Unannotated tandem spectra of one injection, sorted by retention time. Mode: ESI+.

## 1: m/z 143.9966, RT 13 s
- mass 84.0797 | int 0.280
- mass 84.9586 | int 0.330
- mass 86.0957 | int 0.423
- mass 87.0432 | int 1.000
- mass 88.0446 | int 0.098
- mass 119.9187 | int 0.103
- mass 137.9288 | int 0.050

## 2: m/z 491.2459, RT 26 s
- mass 132.0655 | int 0.149
- mass 195.0762 | int 0.420
- mass 196.0781 | int 0.066
- mass 213.0883 | int 0.044
- mass 223.0716 | int 1.000
- mass 224.0747 | int 0.094
- mass 245.1490 | int 0.131
- mass 294.1443 | int 0.107
- mass 322.1394 | int 0.065

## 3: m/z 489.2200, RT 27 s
- mass 132.0660 | int 0.121
- mass 181.0978 | int 0.075
- mass 195.0769 | int 0.415
- mass 196.0813 | int 0.088
- mass 223.0717 | int 1.000
- mass 224.0751 | int 0.153
- mass 294.1449 | int 0.062
- mass 322.1383 | int 0.086

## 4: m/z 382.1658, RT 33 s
- mass 84.9593 | int 0.058
- mass 86.0954 | int 0.067
- mass 120.0773 | int 0.057
- mass 156.0325 | int 0.155
- mass 171.0745 | int 0.058
- mass 173.0908 | int 0.068
- mass 174.0427 | int 0.078
- mass 184.0291 | int 1.000
- mass 202.0380 | int 0.830
- mass 203.0411 | int 0.077
- mass 220.0495 | int 0.275
- mass 255.1025 | int 0.045
- mass 283.0980 | int 0.166

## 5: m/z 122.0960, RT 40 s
- mass 77.0380 | int 0.500
- mass 79.0536 | int 0.417
- mass 80.0574 | int 0.046
- mass 81.0337 | int 0.051
- mass 95.0493 | int 0.136
- mass 103.0536 | int 0.769
- mass 104.0558 | int 0.086
- mass 105.0450 | int 0.174
- mass 105.0688 | int 1.000
- mass 106.0736 | int 0.136

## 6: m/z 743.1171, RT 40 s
- mass 105.0691 | int 0.135
- mass 122.0951 | int 0.134
- mass 622.0295 | int 1.000
- mass 623.0319 | int 0.137

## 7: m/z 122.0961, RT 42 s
- mass 77.0379 | int 0.413
- mass 79.0540 | int 0.513
- mass 81.0321 | int 0.054
- mass 95.0502 | int 0.115
- mass 103.0532 | int 0.932
- mass 104.0584 | int 0.075
- mass 105.0447 | int 0.198
- mass 105.0694 | int 1.000
- mass 106.0726 | int 0.045

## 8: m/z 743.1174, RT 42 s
- mass 105.0689 | int 0.166
- mass 122.0959 | int 0.129
- mass 622.0292 | int 1.000
- mass 623.0349 | int 0.155

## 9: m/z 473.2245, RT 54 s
- mass 116.0708 | int 0.146
- mass 195.0763 | int 0.636
- mass 196.0797 | int 0.086
- mass 223.0708 | int 1.000
- mass 224.0760 | int 0.114
- mass 294.1443 | int 0.087
- mass 322.1403 | int 0.052

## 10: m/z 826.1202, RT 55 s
- mass 188.0719 | int 0.363
- mass 189.0751 | int 0.047
- mass 205.0986 | int 0.079
- mass 622.0305 | int 1.000
- mass 623.0294 | int 0.152

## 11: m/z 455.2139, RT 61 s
- mass 116.0713 | int 0.059
- mass 122.0583 | int 0.041
- mass 132.0647 | int 0.125
- mass 195.0762 | int 0.867
- mass 196.0797 | int 0.097
- mass 223.0714 | int 1.000
- mass 224.0751 | int 0.170
- mass 294.1426 | int 0.067
- mass 322.1418 | int 0.055

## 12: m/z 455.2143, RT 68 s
- mass 116.0712 | int 0.141
- mass 195.0763 | int 0.927
- mass 196.0820 | int 0.117
- mass 213.0881 | int 0.062
- mass 223.0715 | int 1.000
- mass 224.0729 | int 0.175
- mass 294.1459 | int 0.161
- mass 322.1434 | int 0.052

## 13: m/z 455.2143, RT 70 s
- mass 116.0708 | int 0.141
- mass 195.0761 | int 0.711
- mass 196.0790 | int 0.069
- mass 223.0714 | int 1.000
- mass 224.0740 | int 0.121
- mass 294.1453 | int 0.080
- mass 322.1390 | int 0.084

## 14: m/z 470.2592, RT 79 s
- mass 116.0712 | int 0.131
- mass 117.0740 | int 0.058
- mass 147.0748 | int 0.066
- mass 161.0712 | int 0.044
- mass 179.0782 | int 0.044
- mass 195.0767 | int 0.516
- mass 213.0890 | int 0.057
- mass 223.0713 | int 1.000
- mass 224.0730 | int 0.066
- mass 294.1460 | int 0.070
- mass 322.1495 | int 0.075

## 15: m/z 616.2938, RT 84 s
- mass 143.0834 | int 0.174
- mass 171.0764 | int 0.718
- mass 244.0906 | int 0.142
- mass 256.1634 | int 0.157
- mass 284.1573 | int 0.151
- mass 289.9423 | int 0.287
- mass 331.9577 | int 0.174
- mass 351.9585 | int 0.227
- mass 393.9716 | int 0.275
- mass 410.2081 | int 0.109
- mass 411.9905 | int 0.111
- mass 413.9852 | int 0.256
- mass 415.9761 | int 0.394
- mass 433.9778 | int 0.114
- mass 455.9883 | int 0.268
- mass 456.2123 | int 0.212
- mass 457.9837 | int 0.149
- mass 475.9970 | int 0.322
- mass 477.9915 | int 0.740
- mass 540.0062 | int 1.000
- mass 558.0172 | int 0.402
- mass 616.2990 | int 0.401

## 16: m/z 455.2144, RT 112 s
- mass 116.0698 | int 0.143
- mass 195.0762 | int 0.670
- mass 196.0766 | int 0.084
- mass 223.0711 | int 1.000
- mass 224.0729 | int 0.149
- mass 294.1468 | int 0.118
- mass 322.1410 | int 0.083

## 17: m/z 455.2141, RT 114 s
- mass 116.0688 | int 0.190
- mass 195.0762 | int 0.651
- mass 196.0794 | int 0.081
- mass 223.0718 | int 1.000
- mass 224.0745 | int 0.161
- mass 294.1463 | int 0.093
- mass 322.1395 | int 0.076

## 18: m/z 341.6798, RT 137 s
- mass 83.0605 | int 0.040
- mass 86.0956 | int 0.240
- mass 110.0710 | int 1.000
- mass 111.0736 | int 0.068
- mass 176.0821 | int 0.050
- mass 207.0894 | int 0.056
- mass 221.1017 | int 0.068
- mass 235.0821 | int 0.062
- mass 249.0963 | int 0.066
- mass 252.1083 | int 0.069
- mass 267.1089 | int 0.064
- mass 278.1225 | int 0.051
- mass 288.1117 | int 0.060
- mass 306.1194 | int 0.100
- mass 324.1320 | int 0.146
- mass 325.1303 | int 0.047

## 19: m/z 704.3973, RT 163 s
- mass 143.0795 | int 0.053
- mass 173.0927 | int 0.045
- mass 215.1400 | int 0.041
- mass 260.1271 | int 0.051
- mass 317.2002 | int 0.062
- mass 345.1933 | int 0.366
- mass 346.1950 | int 0.090
- mass 373.1871 | int 1.000
- mass 374.1899 | int 0.215
- mass 444.2597 | int 0.900
- mass 445.2643 | int 0.181
- mass 446.2619 | int 0.056
- mass 472.2553 | int 0.988
- mass 473.2563 | int 0.333
- mass 490.2661 | int 0.152
- mass 491.2762 | int 0.054
- mass 543.3266 | int 0.055
- mass 571.3246 | int 0.481
- mass 572.3259 | int 0.135
- mass 573.3374 | int 0.040
- mass 589.3338 | int 0.144
- mass 590.3416 | int 0.046

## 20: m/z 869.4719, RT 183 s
- mass 171.0754 | int 0.081
- mass 173.0927 | int 0.136
- mass 189.0862 | int 0.261
- mass 230.1117 | int 0.075
- mass 242.1478 | int 0.101
- mass 270.1465 | int 0.211
- mass 327.1665 | int 0.266
- mass 344.1924 | int 0.070
- mass 398.2390 | int 0.398
- mass 399.2410 | int 0.101
- mass 412.2497 | int 0.079
- mass 426.2346 | int 0.775
- mass 427.2370 | int 0.144
- mass 497.3056 | int 0.082
- mass 525.3008 | int 0.292
- mass 526.3068 | int 0.113
- mass 582.3217 | int 0.260
- mass 583.3374 | int 0.090
- mass 614.3137 | int 0.551
- mass 615.3169 | int 0.150
- mass 623.3095 | int 0.082
- mass 641.3262 | int 0.096
- mass 653.4024 | int 0.217
- mass 654.4035 | int 0.097
- mass 681.3930 | int 1.000
- mass 682.3916 | int 0.377
- mass 683.4005 | int 0.075
- mass 869.4701 | int 0.721

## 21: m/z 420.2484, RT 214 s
- mass 124.0747 | int 0.100
- mass 180.1022 | int 1.000
- mass 181.1057 | int 0.101
- mass 303.1707 | int 0.140
- mass 304.1746 | int 0.051

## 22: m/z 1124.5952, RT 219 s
- mass 173.0901 | int 0.203
- mass 189.0863 | int 0.451
- mass 214.1188 | int 0.121
- mass 215.1395 | int 0.961
- mass 216.1461 | int 0.082
- mass 388.1479 | int 0.084
- mass 424.2543 | int 0.096
- mass 425.2747 | int 0.507
- mass 426.2819 | int 0.156
- mass 524.3370 | int 0.116
- mass 584.2383 | int 0.143
- mass 601.2601 | int 0.165
- mass 638.3884 | int 0.097
- mass 655.3109 | int 0.130
- mass 665.2852 | int 0.122
- mass 666.2828 | int 0.176
- mass 672.3299 | int 0.077
- mass 682.3124 | int 0.090
- mass 683.3014 | int 0.634
- mass 684.2994 | int 0.233
- mass 685.3019 | int 0.080
- mass 700.3270 | int 1.000
- mass 701.3344 | int 0.407
- mass 702.3342 | int 0.080
- mass 893.4577 | int 0.085
- mass 910.4677 | int 0.462
- mass 911.4592 | int 0.236
- mass 1124.6019 | int 0.972

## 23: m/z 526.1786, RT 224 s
- mass 86.0950 | int 0.054
- mass 120.0776 | int 0.073
- mass 180.1051 | int 0.042
- mass 214.9504 | int 0.041
- mass 230.1156 | int 0.048
- mass 311.1974 | int 0.044
- mass 369.1752 | int 0.070
- mass 387.1843 | int 0.057
- mass 405.1989 | int 0.142
- mass 406.2012 | int 0.046
- mass 407.1190 | int 0.047
- mass 423.2036 | int 0.061
- mass 424.2211 | int 0.051
- mass 441.2193 | int 0.045
- mass 443.1365 | int 0.060
- mass 467.1490 | int 0.055
- mass 473.1633 | int 0.050
- mass 485.1502 | int 0.764
- mass 486.1504 | int 0.148
- mass 487.1448 | int 0.081
- mass 503.1619 | int 1.000
- mass 504.1632 | int 0.210
- mass 505.1634 | int 0.121
- mass 521.1683 | int 0.055

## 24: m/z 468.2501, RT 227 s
- mass 110.0701 | int 0.148
- mass 124.0753 | int 0.048
- mass 147.1128 | int 0.043
- mass 188.0681 | int 0.046
- mass 212.1321 | int 0.052
- mass 285.1624 | int 0.172
- mass 343.1620 | int 0.182
- mass 344.1735 | int 1.000
- mass 345.1763 | int 0.208
- mass 346.1809 | int 0.049
- mass 350.2163 | int 0.041
- mass 368.1568 | int 0.048
- mass 466.2899 | int 0.083
- mass 468.2504 | int 0.103

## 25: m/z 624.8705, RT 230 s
- mass 477.9886 | int 0.044
- mass 540.0059 | int 0.111
- mass 622.0287 | int 1.000
- mass 623.0316 | int 0.175

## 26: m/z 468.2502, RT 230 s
- mass 86.0978 | int 0.047
- mass 110.0721 | int 0.062
- mass 120.0814 | int 0.066
- mass 156.0761 | int 0.050
- mass 188.0693 | int 0.050
- mass 271.1444 | int 0.055
- mass 285.1602 | int 0.225
- mass 286.1623 | int 0.050
- mass 343.1674 | int 0.138
- mass 344.1731 | int 1.000
- mass 345.1767 | int 0.201
- mass 468.2446 | int 0.067

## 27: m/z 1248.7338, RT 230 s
- mass 70.0651 | int 0.057
- mass 157.0961 | int 0.056
- mass 173.0950 | int 0.136
- mass 189.0847 | int 0.197
- mass 203.1039 | int 0.050
- mass 311.1710 | int 0.059
- mass 313.1900 | int 0.112
- mass 314.1896 | int 0.065
- mass 329.1768 | int 0.106
- mass 382.2483 | int 0.071
- mass 410.2387 | int 0.188
- mass 412.2594 | int 0.085
- mass 415.1954 | int 0.052
- mass 481.3201 | int 0.054
- mass 509.3085 | int 0.395
- mass 510.3138 | int 0.080
- mass 612.3195 | int 0.050
- mass 665.3995 | int 0.139
- mass 666.3943 | int 0.072
- mass 821.4803 | int 0.117
- mass 822.4846 | int 0.068
- mass 837.4821 | int 0.318
- mass 838.4855 | int 0.173
- mass 892.5547 | int 0.056
- mass 920.5589 | int 0.397
- mass 921.5576 | int 0.231
- mass 936.5554 | int 0.075
- mass 1248.7308 | int 1.000

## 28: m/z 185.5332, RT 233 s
- mass 84.9598 | int 0.057
- mass 118.0420 | int 0.112
- mass 124.0096 | int 0.046
- mass 137.0238 | int 0.140
- mass 138.0047 | int 0.085
- mass 146.0293 | int 0.060
- mass 147.0074 | int 0.108
- mass 149.0158 | int 0.077
- mass 151.0561 | int 0.050
- mass 152.0621 | int 0.163
- mass 153.0691 | int 0.150
- mass 155.0371 | int 0.051
- mass 156.0135 | int 0.276
- mass 160.0268 | int 0.070
- mass 165.0197 | int 0.387
- mass 174.0251 | int 1.000
- mass 181.0633 | int 0.267
- mass 182.0687 | int 0.077
- mass 183.0299 | int 0.115

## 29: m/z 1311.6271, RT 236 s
- mass 127.0377 | int 0.124
- mass 141.0180 | int 0.133
- mass 145.0497 | int 0.493
- mass 163.0603 | int 0.208
- mass 173.0933 | int 0.053
- mass 187.0610 | int 0.115
- mass 189.0858 | int 0.096
- mass 203.1785 | int 0.052
- mass 205.0713 | int 1.000
- mass 206.0760 | int 0.093
- mass 301.0875 | int 0.057
- mass 321.0769 | int 0.062
- mass 337.1155 | int 0.108
- mass 339.0988 | int 0.050
- mass 381.3161 | int 0.054
- mass 403.3386 | int 0.050
- mass 421.3472 | int 0.365
- mass 422.3529 | int 0.178
- mass 423.3621 | int 0.052
- mass 439.3596 | int 0.657
- mass 440.3619 | int 0.159
- mass 457.3683 | int 0.497
- mass 458.3682 | int 0.161
- mass 571.4040 | int 0.107
- mass 597.3824 | int 0.069
- mass 615.3884 | int 0.096
- mass 616.3843 | int 0.049
- mass 633.3992 | int 0.073

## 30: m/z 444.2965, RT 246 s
- mass 99.0789 | int 0.199
- mass 107.0854 | int 0.057
- mass 109.0638 | int 0.135
- mass 113.0608 | int 0.070
- mass 123.0811 | int 0.062
- mass 141.0929 | int 0.058
- mass 141.1277 | int 0.096
- mass 144.1008 | int 0.124
- mass 145.1021 | int 0.071
- mass 151.0733 | int 0.063
- mass 155.1074 | int 0.216
- mass 162.1163 | int 0.053
- mass 177.1656 | int 0.066
- mass 205.1613 | int 0.073
- mass 219.1756 | int 0.067
- mass 223.1696 | int 0.147
- mass 224.1739 | int 0.096
- mass 241.0775 | int 0.055
- mass 247.1696 | int 0.085
- mass 253.1049 | int 0.423
- mass 254.1136 | int 0.060
- mass 265.1833 | int 0.061
- mass 349.2020 | int 0.067
- mass 367.2103 | int 0.133
- mass 384.1844 | int 0.059
- mass 426.2924 | int 0.093
- mass 427.2979 | int 0.055
- mass 444.2961 | int 1.000

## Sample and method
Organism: Acinonyx jubatus
Instrument: maXis
Extract: 50% methanol
Method: C18 UHPLC, maXis Q-TOF, positive mode
Treatment: diet transition phase 3
Material: feces
Dataset: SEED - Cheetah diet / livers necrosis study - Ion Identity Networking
